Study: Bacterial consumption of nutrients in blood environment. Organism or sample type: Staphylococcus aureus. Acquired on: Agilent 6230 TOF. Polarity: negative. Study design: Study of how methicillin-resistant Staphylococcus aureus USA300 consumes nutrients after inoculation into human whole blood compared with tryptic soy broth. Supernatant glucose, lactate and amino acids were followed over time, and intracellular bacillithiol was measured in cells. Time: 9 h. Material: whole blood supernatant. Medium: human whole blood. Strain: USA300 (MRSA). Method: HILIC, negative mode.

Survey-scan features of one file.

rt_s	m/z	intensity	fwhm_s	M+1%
105	289.998	1.9e4	22	-
105	298.887	1.7e4	9	-
105	422.943	1.6e4	8	-
105	387.071	1.6e4	12	-
105	601.054	1.5e4	7	-
105	103.003	1.4e4	8	-
105	358.047	1.4e4	11	-
105	368.090	1.4e4	7	-
105	112.038	1.3e4	8	-
105	268.997	1.3e4	7	-
105	353.206	1.2e4	13	-
105	290.083	1.2e4	6	-
105	215.989	1.1e4	5	-
105	486.913	1.1e4	5	-
105	406.950	1.0e4	6	-
105	370.078	1.0e4	7	-
105	560.013	9.7e3	7	-
105	398.958	9.1e3	4	-
105	295.126	8.7e3	12	-
105	380.854	8.3e3	5	-
105	323.162	7.9e3	5	-
105	650.960	7.6e3	5	-
106	428.093	2.7e4	8	-
106	642.291	1.8e4	5	-
106	561.095	1.6e4	6	-
106	171.000	1.6e4	10	-
106	88.987	1.6e4	8	-
106	147.028	1.4e4	9	-
106	396.856	1.4e4	9	-
106	516.203	1.4e4	6	-
106	451.949	1.3e4	9	-
106	378.909	1.2e4	37	-
106	309.160	1.1e4	10	-
106	406.075	1.0e4	11	-
106	212.922	8.7e3	7	-
106	137.967	8.2e3	21	-
106	445.206	7.5e3	6	-
107	581.989	3.2e4	10	-
107	237.047	3.0e4	6	-
107	525.182	2.8e4	8	-
107	371.986	2.2e4	9	-
107	316.891	2.0e4	10	-
107	679.967	1.9e4	11	-
107	391.142	1.9e4	8	-
107	610.312	1.8e4	11	-
107	182.034	1.8e4	9	-
107	353.078	1.7e4	7	-
107	596.289	1.6e4	7	-
107	656.305	1.6e4	11	-
107	221.951	1.6e4	5	-
107	373.983	1.3e4	5	-
107	159.019	1.3e4	6	-
107	210.033	1.2e4	8	-
107	394.858	1.0e4	7	-
107	462.210	1.0e4	11	-
107	779.028	1.0e4	5	-
107	178.882	1.0e4	8	-
107	241.007	9.3e3	10	-
107	328.954	9.2e3	8	-
107	518.212	8.4e3	17	-
107	529.236	7.5e3	6	-
108	590.100	3.2e4	8	-
108	217.028	3.1e4	12	-
108	495.196	3.0e4	11	-
108	485.143	2.7e4	11	34
108	517.222	2.5e4	7	38
108	481.183	2.5e4	10	-
108	129.019	1.9e4	10	-
108	499.240	1.7e4	11	-
108	485.223	1.6e4	11	-
108	457.119	1.5e4	17	-
108	427.128	1.5e4	13	-
108	537.224	1.4e4	17	-
108	382.100	1.4e4	13	-
108	175.024	1.3e4	10	-
108	531.235	1.2e4	13	-
108	591.136	1.2e4	8	-
108	496.181	1.1e4	5	-
108	688.077	1.1e4	8	-
108	774.330	1.1e4	30	-
108	349.053	1.1e4	12	-
108	415.048	1.1e4	11	-
108	176.841	1.0e4	10	-
108	787.137	8.7e3	4	-
108	531.916	8.4e3	6	-
109	471.133	3.0e4	11	34
109	626.308	2.7e4	11	47
109	473.116	2.4e4	10	44
109	509.215	2.1e4	6	-
109	734.227	2.1e4	7	-
109	483.156	1.9e4	9	-
109	852.293	1.8e4	10	-
109	668.349	1.8e4	11	49
109	513.154	1.7e4	9	-
109	515.174	1.6e4	37	-
109	392.084	1.6e4	8	-
109	330.952	1.5e4	10	-
109	499.156	1.3e4	9	-
109	267.057	1.2e4	7	-
109	160.968	1.2e4	9	-
109	549.105	1.1e4	10	-
109	229.076	1.1e4	9	-
109	171.060	1.0e4	23	-
109	573.194	1.0e4	5	-
109	628.289	9.8e3	6	-
110	467.155	2.7e4	31	33
110	664.259	2.2e4	10	-
110	133.945	1.7e4	23	-
110	384.084	1.6e4	26	-
110	566.229	1.4e4	8	-
110	398.108	1.4e4	9	-
110	490.121	1.2e4	4	-
110	565.140	1.2e4	8	-
110	534.211	1.0e4	22	-
110	232.930	8.8e3	12	-
110	239.058	8.5e3	6	-
110	169.986	8.3e3	4	-
110	581.110	7.9e3	11	-
111	635.170	3.1e4	11	-
111	541.253	2.6e4	7	-
111	195.809	2.6e4	6	-
111	545.131	2.4e4	25	-
111	549.239	2.0e4	10	54
111	612.290	1.9e4	8	-
111	610.997	1.8e4	9	-
111	199.803	1.6e4	6	-
111	589.018	1.5e4	12	-
111	700.174	1.4e4	27	-
111	872.308	1.4e4	29	-
111	598.275	1.2e4	9	-
111	513.019	1.1e4	7	-
111	616.270	7.2e3	11	-
111	537.094	7.0e3	10	-
112	733.146	2.5e4	9	-
112	136.944	2.5e4	15	-
112	413.963	2.5e4	11	-
112	451.185	2.4e4	37	-
112	425.036	2.4e4	9	-
112	643.105	2.3e4	25	35
112	524.108	2.1e4	12	-
112	268.991	1.4e4	4	-
112	479.021	1.3e4	5	-
112	567.101	1.1e4	12	-
112	708.976	9.8e3	7	-
112	482.064	8.6e3	10	-
112	1053.885	8.1e3	9	-
112	631.899	7.9e3	8	-
113	414.090	1.6e4	11	-
113	141.923	6.7e3	8	-
113	1025.666	6.1e3	7	-
114	611.880	1.2e4	12	-
114	116.925	1.1e4	10	-
114	652.233	8.3e3	8	-
114	691.284	8.0e3	7	-
115	142.927	2.4e4	11	-
115	707.308	2.0e4	9	43
115	416.860	1.8e4	28	-
115	763.363	1.8e4	11	40
115	421.142	1.6e4	43	-
115	547.218	1.2e4	12	-
115	524.184	8.5e3	9	-
115	510.085	8.4e3	5	-
115	868.146	8.0e3	5	-
116	621.164	1.7e4	8	-
116	233.949	1.6e4	6	-
116	256.916	1.4e4	5	-
116	671.134	1.2e4	9	-
116	284.985	1.1e4	9	-
116	1115.951	1.1e4	8	-
116	157.008	8.7e3	7	-
116	987.046	7.6e3	6	-
116	869.066	6.2e3	4	-
117	769.109	3.3e4	10	-
117	488.876	2.5e4	11	-
117	363.122	2.4e4	24	-
117	1017.970	2.4e4	11	-
117	690.215	2.4e4	8	34
117	867.087	2.2e4	10	-
117	407.136	2.2e4	42	-
117	392.904	1.1e4	20	-
117	435.168	9.7e3	22	-
117	632.787	8.9e3	16	-
117	747.129	8.3e3	6	-
117	908.146	7.8e3	5	-
118	526.832	1.8e4	20	-
118	809.081	1.2e4	7	-
118	536.011	8.4e3	6	-
118	711.109	7.7e3	7	-
118	486.045	6.3e3	9	-
119	553.181	1.7e4	12	-
119	550.089	1.4e4	23	-
119	517.202	1.2e4	9	-
119	779.386	9.4e3	14	-
119	130.953	9.2e3	5	-
119	326.991	8.7e3	4	-
119	443.097	7.3e3	6	-
119	1058.914	6.7e3	6	-
120	340.054	2.8e4	12	-
120	630.816	2.6e4	21	-
120	442.087	2.3e4	12	-
120	428.858	1.2e4	20	-
120	582.178	1.1e4	15	-
120	341.052	9.7e3	10	-
120	891.387	8.9e3	10	-
120	542.255	8.9e3	4	-
120	336.080	8.3e3	10	-
121	527.238	3.0e4	7	37
121	197.893	1.7e4	27	-
121	544.265	1.6e4	10	42
121	321.025	1.2e4	7	-
121	571.133	1.2e4	13	-
121	178.885	1.1e4	13	-
121	400.076	1.0e4	9	-
121	160.969	9.0e3	12	-
121	454.122	9.0e3	5	-
121	581.104	8.6e3	8	-
121	330.950	8.5e3	7	-
121	78.918	7.6e3	10	-
121	826.769	6.4e3	9	-
121	357.007	6.4e3	8	-
121	248.036	6.2e3	23	-
121	216.970	6.0e3	6	-
121	685.257	6.0e3	4	-
122	314.904	3.3e4	24	-
122	187.006	2.4e4	24	-
122	179.053	2.2e4	7	-
122	166.980	1.9e4	10	-
122	274.918	1.9e4	11	-
122	316.891	1.8e4	10	-
122	649.253	1.8e4	7	-
122	642.248	1.8e4	11	38
122	180.033	1.6e4	17	-
122	608.834	1.6e4	12	-
122	485.146	1.5e4	10	-
122	88.987	1.4e4	8	-
122	181.036	1.4e4	8	-
122	166.015	1.3e4	9	-
122	103.003	1.2e4	6	-
122	309.163	1.1e4	13	-
122	368.085	1.0e4	7	-
122	353.208	1.0e4	10	-
122	602.259	9.2e3	7	-
122	984.996	9.1e3	11	-
122	747.235	9.0e3	9	-
122	210.034	8.9e3	11	-
122	212.008	8.7e3	4	-
122	616.275	7.7e3	6	-
122	269.127	6.9e3	6	-
122	100.003	6.9e3	7	-
122	335.067	6.7e3	8	-
122	656.278	6.6e3	15	-
122	478.229	6.3e3	8	-
122	300.885	6.1e3	4	-
123	461.215	2.4e4	5	-
123	165.025	2.2e4	8	-
123	182.034	1.8e4	7	-
123	554.247	1.6e4	6	-
123	243.007	1.3e4	4	-
123	158.987	1.3e4	13	-
123	221.951	1.1e4	5	-
123	298.888	1.1e4	7	-
123	291.022	1.0e4	13	-
123	252.917	1.0e4	19	-
123	171.058	1.0e4	12	-
123	232.935	1.0e4	6	-
123	447.200	9.6e3	12	-
123	463.225	9.5e3	4	-
123	612.278	8.9e3	8	-
123	80.917	8.8e3	5	-
123	325.016	8.8e3	9	-
123	254.045	8.6e3	5	-
123	681.344	8.5e3	9	-
123	259.036	7.8e3	7	-
123	584.249	7.8e3	5	-
123	323.161	7.5e3	17	-
123	622.274	7.1e3	7	-
123	478.068	6.7e3	6	-
123	343.031	6.3e3	5	-
123	328.183	6.2e3	5	-
123	339.022	6.2e3	6	-
123	122.975	6.1e3	22	-
123	711.352	6.0e3	4	-
124	568.264	2.8e4	8	48
124	582.282	2.3e4	9	-
124	174.946	2.1e4	9	-
124	217.044	1.8e4	7	-
124	279.046	1.6e4	7	-
124	620.261	1.3e4	12	-
124	596.293	1.1e4	7	-
124	380.087	1.0e4	8	-
124	147.025	1.0e4	6	-
124	366.029	9.3e3	20	-
124	236.092	9.0e3	10	-
124	532.250	8.7e3	4	-
124	502.155	8.6e3	14	-
124	175.023	8.4e3	10	-
124	295.128	8.4e3	7	-
124	794.748	8.2e3	12	99
124	499.152	7.8e3	7	-
124	598.280	7.8e3	17	-
124	546.268	7.3e3	6	-
124	697.329	6.8e3	8	-
124	118.997	6.4e3	7	-
124	559.208	6.3e3	6	-
125	489.134	2.6e4	14	-
125	728.793	1.9e4	19	-
125	550.073	1.6e4	9	-
125	371.987	1.4e4	10	-
125	669.989	1.3e4	9	-
125	367.103	1.2e4	17	-
125	532.840	1.2e4	22	-
125	265.032	1.1e4	25	-
125	292.068	9.7e3	8	-
125	490.131	9.4e3	16	-
125	707.894	8.4e3	12	-
125	325.011	8.2e3	10	-
125	572.008	7.0e3	7	-
125	474.114	6.6e3	9	-
125	434.862	6.2e3	11	-
126	479.175	2.1e4	6	-
126	381.108	1.5e4	23	-
126	729.875	1.3e4	13	-
126	517.196	1.2e4	6	-
126	625.225	8.3e3	8	-
126	655.257	7.8e3	20	-
126	537.086	6.9e3	6	-
126	581.112	6.8e3	12	-
126	595.277	6.8e3	10	-
126	305.997	6.5e3	8	-
126	482.063	6.4e3	9	-
126	636.177	6.4e3	7	-
127	693.252	3.2e4	10	35
127	268.987	2.2e4	51	-
127	708.976	1.2e4	7	-
127	391.153	1.1e4	10	-
127	631.898	9.1e3	7	-
127	827.852	8.0e3	8	-
127	567.100	7.8e3	11	-
127	734.218	7.6e3	6	-
128	491.041	3.0e4	9	-
128	519.194	2.9e4	19	-
128	412.146	1.6e4	12	-
128	610.996	1.6e4	8	-
128	765.210	1.6e4	10	-
128	694.256	1.2e4	7	-
128	611.888	1.2e4	9	-
128	284.985	9.5e3	9	-
128	1115.950	9.1e3	15	-
128	590.098	8.1e3	5	-
128	415.048	6.6e3	6	-
129	1056.952	2.9e4	53	-
129	667.238	2.0e4	11	29
129	514.838	1.3e4	7	-
129	366.962	1.2e4	35	-
129	792.307	9.3e3	5	-
129	766.279	8.3e3	7	-
129	527.915	7.3e3	7	-
129	513.017	7.1e3	6	-
129	496.169	6.9e3	12	-
129	440.170	6.1e3	11	-
130	215.026	7.4e3	12	-
131	507.120	2.2e4	7	-
131	521.134	2.0e4	5	-
131	707.306	1.9e4	9	36
131	636.953	1.8e4	7	-
131	233.950	1.7e4	10	-
131	616.055	1.0e4	6	-
131	734.931	1.0e4	5	-
131	182.029	9.6e3	9	-
132	699.186	3.2e4	15	34
132	516.995	2.4e4	8	-
132	763.368	1.3e4	7	-
132	538.977	9.2e3	8	-
132	130.939	9.2e3	4	-
132	601.209	7.9e3	20	-
132	755.833	7.6e3	4	-
132	733.849	7.4e3	4	-
132	739.986	7.2e3	7	-
132	612.292	6.3e3	11	-
133	642.009	1.3e4	9	-
133	494.178	1.1e4	10	-
133	421.018	9.6e3	22	-
133	523.187	8.7e3	13	-
133	859.946	7.1e3	4	-
133	761.965	6.8e3	7	-
133	379.085	5.9e3	7	-
134	544.033	3.0e4	8	-
134	1067.928	9.7e3	115	-
134	1045.983	6.5e3	35	-
134	420.014	6.3e3	10	-
134	663.987	6.0e3	6	-
135	520.200	1.3e4	19	-
135	79.957	1.0e4	10	-
135	250.021	1.0e4	7	-
135	767.021	1.0e4	7	-
135	814.955	8.5e3	6	-
135	598.274	8.0e3	17	-
135	890.961	7.8e3	5	-
135	422.163	7.4e3	8	-
135	752.424	6.0e3	5	-
